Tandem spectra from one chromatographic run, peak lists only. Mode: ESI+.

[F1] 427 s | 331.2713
261.185[100], 175.152[81], 189.161[68], 275.200[64], 235.171[55], 247.165[54], 230.289[50], 279.200[48], 95.084[47], 151.101[47], 105.065[43], 119.087[43], 238.025[43], 181.128[42]

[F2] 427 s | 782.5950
184.074[100], 185.074[8], 599.505[6], 369.189[4], 239.100[4], 342.985[4], 759.544[4], 722.539[3], 160.036[3], 506.339[3], 421.761[3], 730.746[3], 453.279[3], 360.196[3]

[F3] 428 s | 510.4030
105.109[100], 184.070[71], 184.130[56], 190.007[55], 451.751[49], 104.105[48], 149.065[38], 85.070[38], 230.895[38], 466.798[37], 437.135[37], 495.162[36], 179.083[35], 235.962[34]

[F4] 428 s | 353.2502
184.075[100], 331.303[84], 345.923[29], 332.311[28], 89.040[26], 127.143[24], 313.265[24], 220.183[23], 313.301[23], 123.121[21], 100.067[19], 240.240[19], 256.261[19], 205.018[17]

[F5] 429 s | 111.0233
100.011[100], 109.017[83], 88.002[69]

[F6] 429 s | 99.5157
99.514[100], 88.005[75], 90.508[35], 97.953[28]

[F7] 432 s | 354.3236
331.302[100], 309.121[39], 181.128[38], 184.074[36], 158.156[35], 219.168[32], 313.286[32], 174.061[30], 111.063[29], 349.304[29], 316.025[25], 176.045[24], 115.959[23], 239.228[23]

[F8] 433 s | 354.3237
331.298[100], 264.265[51], 293.256[24], 193.161[23], 332.319[23], 111.114[21], 99.045[20], 174.043[20], 136.087[19], 153.165[19], 314.853[18], 164.051[17], 262.247[17], 101.045[16]

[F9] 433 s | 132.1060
86.099[100], 112.021[25], 98.964[12]

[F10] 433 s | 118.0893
118.087[100], 117.956[34], 118.131[20]

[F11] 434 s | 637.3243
581.227[100], 393.078[86], 525.169[47], 337.024[46], 205.067[34], 348.747[29], 525.148[29], 368.018[28], 239.060[28], 251.101[25], 583.256[23], 634.155[22], 582.263[22], 543.673[21]

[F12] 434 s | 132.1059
132.104[100], 86.100[83], 90.048[27], 115.968[24]

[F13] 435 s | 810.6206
184.075[100], 808.591[4], 185.076[3], 186.083[1], 125.002[1], 625.511[1], 184.007[1], 524.230[1], 594.129[1]

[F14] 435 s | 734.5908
184.074[100], 185.070[5], 658.149[5], 185.086[5], 158.992[4], 731.601[4], 166.061[4], 380.799[4], 551.942[3], 173.080[3], 264.818[3], 613.841[3], 314.942[3], 398.211[3]

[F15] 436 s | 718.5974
184.074[100], 245.017[16], 432.047[14], 197.080[12], 389.175[11], 185.072[11], 446.829[10], 273.113[10], 482.345[9], 716.584[9], 219.093[8], 452.200[8], 577.546[8], 370.350[7]

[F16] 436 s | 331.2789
147.115[100], 169.107[80], 120.089[80], 187.090[71], 101.043[65], 124.095[65], 266.221[62], 231.152[61], 224.162[56], 295.260[56], 211.145[54], 314.272[53], 329.177[51], 261.182[50]

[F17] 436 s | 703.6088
184.073[100], 701.564[15], 185.078[8], 479.363[4], 186.084[4], 316.969[4], 455.035[4], 437.246[3], 701.492[3], 596.273[3], 301.150[3], 351.756[3], 656.013[3], 409.247[3]

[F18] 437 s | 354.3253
331.300[100], 184.069[75], 332.309[49], 115.960[45], 145.105[37], 309.101[31], 113.090[26], 127.101[26], 117.945[25], 131.100[25], 253.163[25], 333.327[25], 86.090[25], 152.088[25]

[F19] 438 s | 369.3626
135.117[100], 193.193[74], 179.180[73], 186.080[69], 287.112[69], 326.149[65], 110.108[65], 356.886[59], 294.129[58], 101.068[56], 161.139[55], 357.964[51], 353.158[50], 209.083[47]

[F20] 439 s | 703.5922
184.074[100], 701.557[22], 701.463[5], 458.756[4], 228.078[3], 186.077[3], 347.181[3], 702.075[3], 536.676[3], 284.810[3], 503.172[3], 639.030[3], 363.168[2], 682.247[2]

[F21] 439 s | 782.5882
184.073[100], 395.755[7], 185.077[5], 239.231[5], 146.975[5], 288.034[5], 315.930[5], 606.568[5], 448.543[4], 723.524[4], 600.524[4], 780.590[4], 322.190[4], 698.336[4]

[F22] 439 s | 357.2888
332.305[100], 184.127[97], 199.164[97], 107.076[94], 145.100[80], 169.106[67], 117.068[65], 235.168[64], 189.169[63], 273.182[60], 278.226[57], 163.151[56], 291.910[56], 338.276[56]

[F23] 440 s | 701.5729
184.071[100], 185.074[10], 667.007[6], 367.052[5], 504.344[5], 86.088[5], 332.769[5], 263.112[5], 682.641[4], 648.720[4], 225.037[4], 663.532[3], 186.804[3], 649.188[3]

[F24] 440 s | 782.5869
184.073[100], 599.498[6], 292.012[5], 780.592[4], 185.079[4], 396.938[3], 779.194[3], 522.355[3], 780.544[3], 522.328[3], 496.277[3], 676.205[3], 238.989[3], 348.718[3]

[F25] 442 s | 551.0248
371.098[100], 223.059[68], 528.000[44], 355.077[37], 536.997[36], 173.080[32], 292.963[24], 286.684[23], 299.156[21], 515.259[21], 184.073[21], 548.394[18], 231.070[18], 244.057[18]

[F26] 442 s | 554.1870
371.105[100], 372.115[45], 225.054[41], 355.085[40], 299.067[35], 297.088[30], 224.070[29], 225.024[29], 356.084[27], 537.014[26], 116.971[25], 538.987[25], 300.062[24], 247.945[22]

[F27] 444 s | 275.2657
257.248[100], 258.251[19], 95.092[12], 217.066[11], 153.127[11], 241.142[9], 231.097[8], 235.155[3]

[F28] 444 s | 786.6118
184.073[100], 185.077[9], 783.565[7], 784.578[4], 783.624[3], 98.982[2], 578.507[1], 598.879[1], 506.839[1], 146.984[1], 724.514[1]

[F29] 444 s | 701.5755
184.072[100], 185.077[15], 343.991[6], 367.264[5], 262.254[5], 260.828[4], 195.953[4], 201.115[4], 372.224[4], 385.170[4], 424.522[3], 661.570[3], 663.273[3], 98.921[3]

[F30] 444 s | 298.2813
257.247[100], 239.235[41], 275.256[30], 258.251[22], 240.240[9], 89.059[9], 95.090[8], 276.275[6], 121.074[5], 160.915[5], 107.085[5], 138.139[5], 125.134[4], 81.068[4]

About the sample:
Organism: Homo sapiens
Mass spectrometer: maXis
Study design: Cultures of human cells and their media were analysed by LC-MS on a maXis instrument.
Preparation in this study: Extraction followed a lab SOP for saliva extraction; LC-MS/MS on a maXis instrument.
Method: maXis
Material: cell culture
Title: Human cell cultures
Repository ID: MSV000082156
